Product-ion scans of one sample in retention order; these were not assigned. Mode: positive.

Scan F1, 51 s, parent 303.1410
strong (>30%): 303.1420
medium (5-30%): 131.0606 147.0416 301.1230
weak (<5%): 116.9850 139.0386 145.0691 156.0748

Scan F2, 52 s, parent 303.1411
strong (>30%): 303.1410
medium (5-30%): 110.0722 127.0399 131.0610 147.0411 176.0804 237.0267 301.1245
weak (<5%): 91.0533 116.9888 177.0068 177.0499 178.0089

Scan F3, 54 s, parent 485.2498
strong (>30%): 188.0704
medium (5-30%): 146.0597 189.0738 205.0971
weak (<5%): 132.0806 144.0811 147.0638 159.0913 170.0605 190.0764 206.1009 304.1897 322.2027

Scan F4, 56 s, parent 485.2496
strong (>30%): 188.0706
medium (5-30%): 146.0597 189.0738 205.0972
weak (<5%): 132.0801 144.0805 147.0622 159.0916 190.0770 206.0999

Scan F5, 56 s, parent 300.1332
strong (>30%): 83.0870 98.9747 120.0827 158.9966 160.0558 169.0623 177.0068 178.0662 219.0151
medium (5-30%): 101.0948 109.0256 110.0723 116.9864 119.0158 146.9990 147.0477 195.0178 237.0306

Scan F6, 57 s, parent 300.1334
strong (>30%): 83.0863 98.9754 120.0805 158.9973 160.0570 169.0623 177.0066 178.0687
medium (5-30%): 101.0928 116.9871 134.9951 137.0323 146.9965 160.0018 173.0539 201.0078 219.0138 237.0291

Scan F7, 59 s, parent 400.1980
strong (>30%): 121.0650
medium (5-30%): 85.0297 103.0560 122.0680 127.0375 145.0467 152.1064 231.0853 400.1940
weak (<5%): 169.0644

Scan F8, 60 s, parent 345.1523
strong (>30%): 345.1510
medium (5-30%): 327.1429 343.1370
weak (<5%): 134.0626 147.0394 163.0388 169.0484 183.0938 203.0515 203.0794 234.9790 259.1178 302.1239

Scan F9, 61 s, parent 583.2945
strong (>30%): 303.1412
medium (5-30%): 177.0552 188.0703 265.1540 301.1256 304.1439
weak (<5%): 127.0382 189.0742 287.1372 302.1294 305.1469 317.1216

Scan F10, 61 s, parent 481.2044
strong (>30%): 188.0710 277.1302 319.1515
medium (5-30%): 144.0819 146.0596 189.0763 205.0964 278.1315 302.1250 303.1382 320.1536 481.2012
weak (<5%): 127.0412 141.0902 177.0561 190.0708 259.1181 284.1113

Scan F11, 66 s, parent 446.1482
strong (>30%): 131.0489
medium (5-30%): 132.0530 163.0752 164.0771
weak (<5%): 103.0572 127.0389 133.0624 163.0420 443.1508

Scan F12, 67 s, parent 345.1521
strong (>30%): 163.0389 345.1521
medium (5-30%): 105.0332 117.0355 135.0442 145.0283 163.0718 164.0410 181.0493 185.0745 203.0526 237.0320 301.1257

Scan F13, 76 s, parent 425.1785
strong (>30%): 425.1787
medium (5-30%): 177.0553 337.1172
weak (<5%): 177.0122 241.0826 251.0144 300.1316

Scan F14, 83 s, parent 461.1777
strong (>30%): 351.0952
medium (5-30%): 85.0293 127.0397 145.0538 158.9964 166.0818 177.0063 185.0562 200.0417 231.0535 249.0624 255.0559 273.0632 291.0777 317.1216 333.0830 352.1030 355.0974

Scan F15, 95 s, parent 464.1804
strong (>30%): 305.1359
medium (5-30%): 175.0757 201.1264 203.1075 217.1214 247.1322 265.1436 266.1490 287.1256 306.1384 339.1114
weak (<5%): 135.0805 159.0797 175.1149 187.1114 211.1120 229.1224 288.1270

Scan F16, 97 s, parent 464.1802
strong (>30%): 305.1359
medium (5-30%): 175.0747 201.1289 203.1084 247.1329 265.1431 287.1239 306.1395 339.1135
weak (<5%): 135.0792 149.0964 185.0421 187.1131 199.1104 211.1115 217.1223 229.1211 266.1433

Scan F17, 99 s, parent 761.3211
strong (>30%): 317.1211 467.1890
medium (5-30%): 305.1366 468.1936
weak (<5%): 265.1440 306.1402 318.1252 469.1942

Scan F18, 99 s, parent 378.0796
strong (>30%): 129.0132 218.0392
medium (5-30%): 87.0067 105.0335 127.0387 147.0440 157.0074 175.0164 182.0229 218.0787 219.0408 229.0307

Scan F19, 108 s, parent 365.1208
strong (>30%): 186.0930 204.1009 365.1193
medium (5-30%): 109.1032 131.0477 177.0054 185.0395 187.0917 202.0634 205.0336 205.1028 237.0281

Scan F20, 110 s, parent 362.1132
strong (>30%): 131.0496
medium (5-30%): 98.9769 103.0535 132.0533 163.0755 164.0778 175.0412 186.0904 204.1013 207.0669 219.0170 237.0274 298.1445
weak (<5%): 127.0398 137.0577 147.0459

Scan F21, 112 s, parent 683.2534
strong (>30%): 179.0670 341.1197
medium (5-30%): 180.0715 185.0414 338.1090 342.1243 365.1220 387.1614 622.0272
weak (<5%): 131.0520 337.1057 339.1004 339.1624 343.1269 361.1768 366.1181 391.1891 623.0370

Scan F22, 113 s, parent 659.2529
strong (>30%): 179.0678 317.1200 317.1553 341.1199
medium (5-30%): 180.0704 185.0416 315.1420 318.1265 342.1226 365.1219
weak (<5%): 131.0489 181.0754 318.1576 338.1169 343.1338 366.1188

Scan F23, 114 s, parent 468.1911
strong (>30%): 93.0681 121.1002 149.0934 167.1067 177.0555 185.0419 242.0956 288.1243 305.1360 306.2040 466.2408 468.1957

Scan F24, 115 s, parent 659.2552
strong (>30%): 179.0674 341.1210
medium (5-30%): 180.0699 185.0411 317.1219 338.1125 342.1242
weak (<5%): 131.0469 145.0497 181.0703 186.0470 315.1445 316.1443 318.1225 343.1258 365.1272

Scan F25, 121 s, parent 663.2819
strong (>30%): 343.1359
medium (5-30%): 181.0833 185.0418 341.1211 344.1400 622.0286
weak (<5%): 145.0501 179.0676 182.0874 186.0457 265.1587 345.1403 349.0916

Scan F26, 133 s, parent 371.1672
strong (>30%): 371.1676
medium (5-30%): 147.0449 211.0903

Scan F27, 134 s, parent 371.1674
strong (>30%): 371.1656
medium (5-30%): 145.0280 147.0431

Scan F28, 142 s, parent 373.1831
strong (>30%): 371.1671 373.1841
weak (<5%): 177.0572

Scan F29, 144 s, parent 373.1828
strong (>30%): 371.1686 373.1843
weak (<5%): 147.0419 177.0523 201.0365

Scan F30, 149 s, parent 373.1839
strong (>30%): 373.1835
medium (5-30%): 371.1702
weak (<5%): 203.0520 233.1548 237.0274

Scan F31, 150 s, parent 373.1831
strong (>30%): 373.1846
medium (5-30%): 371.1687
weak (<5%): 203.0533

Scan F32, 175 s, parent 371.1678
strong (>30%): 371.1673
medium (5-30%): 145.0292 147.0425 175.0384 177.0539 195.0677 207.0651 259.0810
weak (<5%): 85.0289 119.0494 176.0430 177.0054 203.0527 225.0795 267.0896 285.0945 287.0452 369.1567

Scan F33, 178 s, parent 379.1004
strong (>30%): 175.0395 177.0534 207.0652
medium (5-30%): 119.0469 145.0275 147.0423 175.1199 176.0426 177.0056 185.0417 195.0731 208.0700 219.0201 237.0324 319.1071 337.1181 377.1801 379.1015

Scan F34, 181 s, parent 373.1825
strong (>30%): 371.1677 373.1827
medium (5-30%): 147.0446 177.0535 215.1422
weak (<5%): 121.0662 216.9790 293.0839

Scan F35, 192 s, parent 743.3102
strong (>30%): 357.1156 409.1837
medium (5-30%): 197.1174 287.0373 289.0524 358.1194 410.1874 411.1951
weak (<5%): 173.1526 207.1380 243.0471 313.1268 355.1729 359.1224 406.1747 406.6761 412.1998 425.1492

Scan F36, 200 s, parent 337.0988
strong (>30%): 163.0388
medium (5-30%): 117.0339 135.0437 145.0281 164.0416 177.0535
weak (<5%): 85.0281 87.0085 95.0493 107.0503 118.0351 146.0289 147.0465 156.1719 158.9939 181.0496 219.0193 237.0265

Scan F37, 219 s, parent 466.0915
strong (>30%): 218.0383
medium (5-30%): 201.0356 219.0406
weak (<5%): 111.9857 121.0640 127.0401 129.9965 136.0755 145.0495 149.0951 164.0714 190.0411 191.0275 200.0291 201.1643 202.0405 220.0345 303.0858

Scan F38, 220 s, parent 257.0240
strong (>30%): 69.0458 125.0150 170.9759 257.0244
medium (5-30%): 126.0186 127.0127 136.0065 138.0038 146.9759 153.0100 154.0165 155.0066 163.0050 172.9735 188.9869 190.9846
weak (<5%): 139.0044 158.9747

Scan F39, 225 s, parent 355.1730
strong (>30%): 355.1732
medium (5-30%): 203.0524
weak (<5%): 105.0709 113.0250 145.1000 159.1133 175.1478 177.0565 201.0375 218.1580

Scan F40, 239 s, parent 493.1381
strong (>30%): 329.1021
medium (5-30%): 299.0543 314.0775 328.1541 330.1066 343.0810 373.0919 374.0960 457.1139
weak (<5%): 177.0554 300.0604 331.0775 331.1038 344.0836 403.1026 439.1024 449.1776 475.1237

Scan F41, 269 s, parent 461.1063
strong (>30%): 297.0558 299.0530
medium (5-30%): 158.9759 255.0082 298.0585 300.0555 301.0497
weak (<5%): 109.0761 127.0378 160.9734 176.0389 184.9915 200.9877 202.9839 211.1705 257.0073 459.1079 461.1069

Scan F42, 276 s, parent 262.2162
strong (>30%): 135.1050 162.1281 180.1385 262.2161
medium (5-30%): 134.0938 136.1099 147.1032 163.1316 181.1410 204.1389 219.1617
weak (<5%): 98.9744 145.1026 159.1091 166.1268 205.1403 207.0554 220.1725

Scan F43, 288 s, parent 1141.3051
strong (>30%): 345.0974
medium (5-30%): 346.1000 347.0778 633.1810 735.3240 759.2141 777.2241 778.2275 795.2359 796.2366
weak (<5%): 127.0388 589.1916 615.1716 651.1945 736.3246 760.2154 779.2334 797.2406

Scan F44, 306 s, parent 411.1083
strong (>30%): 109.0278 127.0390
medium (5-30%): 97.0293 99.0452 103.0406 129.0162 145.0482 147.0253 159.0293 213.0344 231.0521 396.0835
weak (<5%): 128.0400 339.0622

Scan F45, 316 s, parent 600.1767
strong (>30%): 345.0973 405.1188
medium (5-30%): 346.0999 347.1008 359.1122 361.0906 375.0712 389.1231 390.0952 391.1003 406.1201
weak (<5%): 312.0624 329.1018 330.0724 376.0800 394.0863 407.1263 419.1335

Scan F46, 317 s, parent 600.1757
strong (>30%): 329.1036 345.0962 405.1177 419.1344
medium (5-30%): 315.0881 330.1075 346.1028 361.0941 375.0722 375.1040 389.0870 389.1224 390.0941 391.1051 394.0882 404.1083 406.1240 420.1371

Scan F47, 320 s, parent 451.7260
strong (>30%): 451.7261
medium (5-30%): 310.1436 345.6658 346.1692 352.6781 388.1961 389.2021 437.7287 438.2281 438.7310
weak (<5%): 127.0388 189.0133 296.1360 315.6639 350.6621 353.1786 363.1874 402.2066

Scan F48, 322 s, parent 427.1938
strong (>30%): 427.1936
medium (5-30%): 323.1840 341.1909 357.1582 358.1655 383.2009

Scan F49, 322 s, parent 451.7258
strong (>30%): 451.7257
medium (5-30%): 272.0579 296.1270 345.6681 346.1721 352.6751 353.1735 388.1911 389.2049 402.2069 402.7152 419.0972 437.7231 438.2310 449.1434
weak (<5%): 127.0371 343.6833 380.1980

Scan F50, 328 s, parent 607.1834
strong (>30%): 345.0978 419.1331
medium (5-30%): 346.1006 389.0882 404.1127 420.1390
weak (<5%): 330.0756 347.1034 359.1109 361.0918 371.0724 375.1037 386.0953 390.0886 391.1020 395.1083 405.1161 421.1398

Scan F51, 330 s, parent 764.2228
strong (>30%): 395.1103
medium (5-30%): 386.0839 396.1134 401.1076 578.1617 578.6641 579.1653
weak (<5%): 365.0632 380.0862 394.0969 397.1149 402.1112 410.1119 413.1179 563.1381 563.6399 570.6501 579.6671

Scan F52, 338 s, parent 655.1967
strong (>30%): 297.0548 299.0526 653.2785
medium (5-30%): 119.0490 137.0621 147.0443 151.0751 179.0715 298.0590 300.0541 301.0492 309.1122 311.0900 345.0971 365.1014 366.1016 433.0983 635.2739

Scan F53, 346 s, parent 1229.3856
strong (>30%): 425.1216
medium (5-30%): 426.1249 623.1785 623.6801
weak (<5%): 410.0979 427.1280 443.1312 624.1815 624.6829 827.2527

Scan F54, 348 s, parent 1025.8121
strong (>30%): 623.1780 623.6791
medium (5-30%): 416.0943 424.1086 425.1206 431.1219 440.1188 608.1509 608.6520 615.6657 616.1669 624.1807 624.6755 683.2095
weak (<5%): 343.1136 365.0996 395.1089 625.1770

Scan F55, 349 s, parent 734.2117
strong (>30%): 356.0730 371.0965 386.0832 533.1451 563.1575 563.6591 564.1593
medium (5-30%): 364.0857 365.0919 387.0883 394.0970 395.0907 401.1066 533.6480 534.1482 548.1326 548.6362 555.6447

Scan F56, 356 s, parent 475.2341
strong (>30%): 431.0823 440.0862
medium (5-30%): 402.0667 417.0830 422.0787 424.0731 432.0836 437.0962 439.0956 441.0894 446.1066 455.1074
weak (<5%): 410.0748 411.0650 416.0624 433.0801 448.0948 454.1150

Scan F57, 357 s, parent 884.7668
strong (>30%): 455.1316
medium (5-30%): 425.0847 440.1081 456.1353 653.1713 660.6826 668.1941 668.6958 669.1970
weak (<5%): 441.1116 446.1051 454.1195 457.1369 470.1329 473.1423 653.6719 661.1838 669.6979

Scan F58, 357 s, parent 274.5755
strong (>30%): 225.0226 233.0210 248.0445 257.0494
medium (5-30%): 191.0263 195.0105 198.0185 204.0120 205.0269 210.0202 211.0244 219.0231 220.0280 224.0162 226.0307 228.0291 234.0287 242.0260

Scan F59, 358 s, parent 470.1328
strong (>30%): 431.0823 440.0869
medium (5-30%): 402.0637 410.0757 411.0654 417.0805 422.0828 425.0647 432.0880 439.0941 441.0871 446.1059 455.1078
weak (<5%): 344.0504 388.0653 416.0647 423.0855 424.0743

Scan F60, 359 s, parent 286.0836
strong (>30%): 225.0226 233.0222 248.0434 257.0481
medium (5-30%): 203.0069 205.0265 211.0180 216.0208 218.0059 219.0215 228.0004 232.0018 234.0293 236.0268 242.0263 247.0241 249.0460 251.0214

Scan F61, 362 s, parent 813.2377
strong (>30%): 455.1317
medium (5-30%): 381.0952 425.0854 440.1075 456.1347
weak (<5%): 382.0975 395.1104 426.0886 441.1116 457.1371 473.1437

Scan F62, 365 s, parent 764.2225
strong (>30%): 395.1105
medium (5-30%): 365.0635 380.0869 396.1138 578.1616
weak (<5%): 366.0677 377.0798 381.0901 386.0836 394.0968 397.1154 401.1073 413.1211 563.1385 563.6417 570.6506 578.6639 579.1649

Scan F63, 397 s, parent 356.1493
strong (>30%): 329.0656
medium (5-30%): 156.0368 272.0509 298.0729 300.0871 301.0707 311.0558 326.0787 330.0710 343.0799 344.0890 356.1510
weak (<5%): 169.0143 197.0066 215.0201 286.0656 327.0858 337.2025

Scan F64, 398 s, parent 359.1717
strong (>30%): 311.0571 329.0652
medium (5-30%): 131.0024 149.0115 156.0359 158.9956 167.0204 237.0637 278.1483 298.0848 301.0720 312.0604 326.0757 330.0692 343.0812 344.0882 345.0892 359.1746

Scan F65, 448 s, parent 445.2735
strong (>30%): 155.0103 183.0421
medium (5-30%): 98.9854 156.0154 184.0467 442.3427
weak (<5%): 173.0204 182.9992

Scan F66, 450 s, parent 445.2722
strong (>30%): 155.0101 183.0419
medium (5-30%): 98.9844 127.0131 156.0133
weak (<5%): 121.1067 184.0480

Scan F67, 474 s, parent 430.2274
strong (>30%): 403.1035
medium (5-30%): 347.1532 404.1000

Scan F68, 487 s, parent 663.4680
strong (>30%): 663.4645
medium (5-30%): 622.0317
weak (<5%): 133.0847 283.2601 309.2640

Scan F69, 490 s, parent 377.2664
strong (>30%): 337.2061 377.2682
medium (5-30%): 131.0023 149.0114 167.0258 197.1196 319.1956 320.1947 338.2129 355.2206
weak (<5%): 119.0824 134.9948

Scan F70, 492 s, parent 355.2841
strong (>30%): 355.2820
medium (5-30%): 81.0711 95.0870 109.1024 119.0861 175.1505 245.2241 263.2366
weak (<5%): 107.0865 121.0996 133.1023 149.1326 163.1474 337.2777

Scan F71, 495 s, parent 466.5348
strong (>30%): 466.5354
medium (5-30%): 127.0148 155.0118 339.2896
weak (<5%): 95.0846 98.9854 340.2921

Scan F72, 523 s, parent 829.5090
strong (>30%): 829.5071
medium (5-30%): 519.2898 575.5015
weak (<5%): 133.0843 239.2386 275.2053 283.2635 284.2649 311.2909 313.2686 333.2034 520.3018 551.2844

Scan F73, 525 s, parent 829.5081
strong (>30%): 829.5070
medium (5-30%): 519.2963 575.5043
weak (<5%): 275.2005 283.2609 307.2582 313.2775 333.2068 349.2381 507.4044 508.4000 520.2922 551.2832 552.2798 587.4631 826.4479

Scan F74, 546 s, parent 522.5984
strong (>30%): 522.5965
weak (<5%): 522.5197

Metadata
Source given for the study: food metagenome
MS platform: maXis
Preparation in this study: Standard ethanol extraction; C18 reversed-phase UHPLC; Bruker maXis Impact Q-TOF, positive polarity LC-MS/MS.
Material: orange
Method: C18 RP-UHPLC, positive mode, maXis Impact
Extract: ethanol
Data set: GFOP - Food - Plate12 fruit vegetable
Tags: Global FoodOmics, food, fruit, vegetable, GFOP, metabolome
Accession: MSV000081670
